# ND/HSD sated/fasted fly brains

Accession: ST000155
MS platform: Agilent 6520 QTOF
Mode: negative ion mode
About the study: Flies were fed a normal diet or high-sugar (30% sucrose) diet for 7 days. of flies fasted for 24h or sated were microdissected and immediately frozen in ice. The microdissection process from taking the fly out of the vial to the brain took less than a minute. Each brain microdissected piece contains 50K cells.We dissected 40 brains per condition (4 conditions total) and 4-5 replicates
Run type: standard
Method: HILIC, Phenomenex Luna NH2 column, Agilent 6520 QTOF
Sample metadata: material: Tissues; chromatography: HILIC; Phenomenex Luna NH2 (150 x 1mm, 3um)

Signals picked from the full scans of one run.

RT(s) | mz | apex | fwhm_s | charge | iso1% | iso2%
68 | 939.999 | 5.1e2 | 28 | - | - | -
69 | 325.018 | 1.2e3 | 73 | - | - | -
69 | 289.909 | 6.4e2 | 30 | - | - | -
69 | 294.885 | 6.4e2 | 6 | - | - | -
69 | 365.884 | 6.1e2 | 15 | - | - | -
70 | 256.236 | 8.9e2 | 71 | - | - | -
70 | 1017.988 | 6.8e2 | 34 | - | - | -
70 | 173.076 | 6.2e2 | 11 | - | - | -
70 | 998.018 | 5.5e2 | 12 | - | - | -
71 | 311.899 | 4.9e2 | 15 | - | - | -
72 | 227.204 | 7.4e2 | 8 | - | - | -
72 | 330.991 | 7.1e2 | 11 | - | - | -
72 | 354.851 | 5.8e2 | 39 | - | - | -
72 | 337.899 | 5.6e2 | 12 | - | - | -
72 | 284.268 | 5.4e2 | 13 | - | - | -
73 | 196.904 | 8.3e2 | 31 | - | - | -
73 | 94.981 | 7.5e2 | 33 | - | - | -
74 | 112.985 | 1.2e3 | 27 | - | - | -
74 | 212.917 | 8.0e2 | 13 | - | - | -
74 | 138.938 | 6.2e2 | 29 | - | - | -
74 | 155.061 | 6.2e2 | 29 | - | - | -
74 | 225.078 | 5.2e2 | 22 | - | - | -
75 | 194.934 | 9.3e2 | 30 | - | - | -
75 | 209.934 | 8.2e2 | 30 | - | - | -
75 | 137.936 | 6.2e2 | 54 | - | - | -
75 | 138.019 | 6.0e2 | 20 | - | - | -
75 | 442.866 | 5.6e2 | 21 | - | - | -
75 | 341.026 | 4.9e2 | 10 | - | - | -
75 | 866.999 | 4.9e2 | 22 | - | - | -
76 | 1036.046 | 5.2e2 | 12 | - | - | -
76 | 262.071 | 5.2e2 | 15 | - | - | -
77 | 327.011 | 6.5e2 | 22 | - | - | -
78 | 435.081 | 7.3e2 | 20 | - | - | -
79 | 114.926 | 9.5e2 | 68 | - | - | -
79 | 175.161 | 6.4e2 | 18 | - | - | -
79 | 268.896 | 5.2e2 | 9 | - | - | -
80 | 199.169 | 1.2e3 | 27 | - | - | -
80 | 214.913 | 1.0e3 | 57 | - | - | -
80 | 241.216 | 8.6e2 | 29 | - | - | -
80 | 212.913 | 8.5e2 | 34 | - | - | -
80 | 365.886 | 7.6e2 | 17 | - | - | -
80 | 281.253 | 7.2e2 | 12 | - | - | -
80 | 173.076 | 6.0e2 | 14 | - | - | -
81 | 196.902 | 9.6e2 | 11 | - | - | -
81 | 706.987 | 5.9e2 | 9 | - | - | -
81 | 794.008 | 5.0e2 | 8 | - | - | -
82 | 263.042 | 8.1e2 | 15 | - | - | -
82 | 337.900 | 5.4e2 | 17 | - | - | -
83 | 354.856 | 5.1e2 | 12 | - | - | -
84 | 370.868 | 9.9e2 | 49 | - | - | -
84 | 330.988 | 6.9e2 | 8 | - | - | -
84 | 211.062 | 6.3e2 | 31 | - | - | -
84 | 274.052 | 5.2e2 | 4 | - | - | -
85 | 274.876 | 8.5e2 | 6 | - | - | -
85 | 294.892 | 6.0e2 | 10 | - | - | -
86 | 116.962 | 8.7e2 | 61 | - | - | -
87 | 293.888 | 7.8e2 | 16 | - | - | -
88 | 293.892 | 7.1e2 | 10 | - | - | -
88 | 119.976 | 6.8e2 | 70 | - | - | -
89 | 366.884 | 9.2e2 | 25 | - | - | -
89 | 908.054 | 4.9e2 | 34 | - | - | -
90 | 286.102 | 7.6e2 | 21 | - | - | -
90 | 386.817 | 6.3e2 | 27 | - | - | -
90 | 195.033 | 5.5e2 | 8 | - | - | -
91 | 281.249 | 7.3e2 | 12 | - | - | -
91 | 129.092 | 7.0e2 | 8 | - | - | -
91 | 337.893 | 5.5e2 | 10 | - | - | -
91 | 168.960 | 5.1e2 | 13 | - | - | -
92 | 291.104 | 5.2e2 | 13 | - | - | -
93 | 209.067 | 1.2e3 | 52 | - | - | -
93 | 354.851 | 6.6e2 | 19 | - | - | -
93 | 174.059 | 6.6e2 | 23 | - | - | -
93 | 196.905 | 5.6e2 | 9 | - | - | -
94 | 209.937 | 6.4e2 | 9 | - | - | -
94 | 274.880 | 6.4e2 | 11 | - | - | -
94 | 312.986 | 5.2e2 | 25 | - | - | -
95 | 284.267 | 7.8e2 | 16 | - | - | -
96 | 969.001 | 7.0e2 | 22 | - | - | -
96 | 915.598 | 6.8e2 | 14 | 1 | 92 | -
96 | 366.890 | 6.7e2 | 10 | - | - | -
96 | 1062.023 | 5.2e2 | 21 | - | - | -
97 | 388.816 | 6.9e2 | 36 | - | - | -
98 | 651.601 | 9.0e2 | 9 | 1 | 55 | -
98 | 695.312 | 5.5e2 | 34 | - | - | -
98 | 390.813 | 5.5e2 | 22 | - | - | -
98 | 333.139 | 5.4e2 | 12 | - | - | -
99 | 601.525 | 1.0e3 | 8 | 1 | 32 | -
99 | 535.520 | 1.0e3 | 11 | 1 | 45 | -
99 | 591.582 | 7.4e2 | 7 | - | - | -
99 | 628.559 | 5.6e2 | 8 | - | - | -
100 | 595.540 | 1.2e3 | 11 | 1 | 53 | -
100 | 352.852 | 1.1e3 | 9 | - | - | -
100 | 194.936 | 8.1e2 | 7 | - | - | -
100 | 364.353 | 8.1e2 | 4 | - | - | -
100 | 348.324 | 6.0e2 | 9 | - | - | -
100 | 265.148 | 5.3e2 | 21 | - | - | -
101 | 281.247 | 7.9e2 | 12 | - | - | -
101 | 998.013 | 5.9e2 | 34 | - | - | -
101 | 138.018 | 5.6e2 | 31 | - | - | -
101 | 962.999 | 5.3e2 | 32 | - | - | -
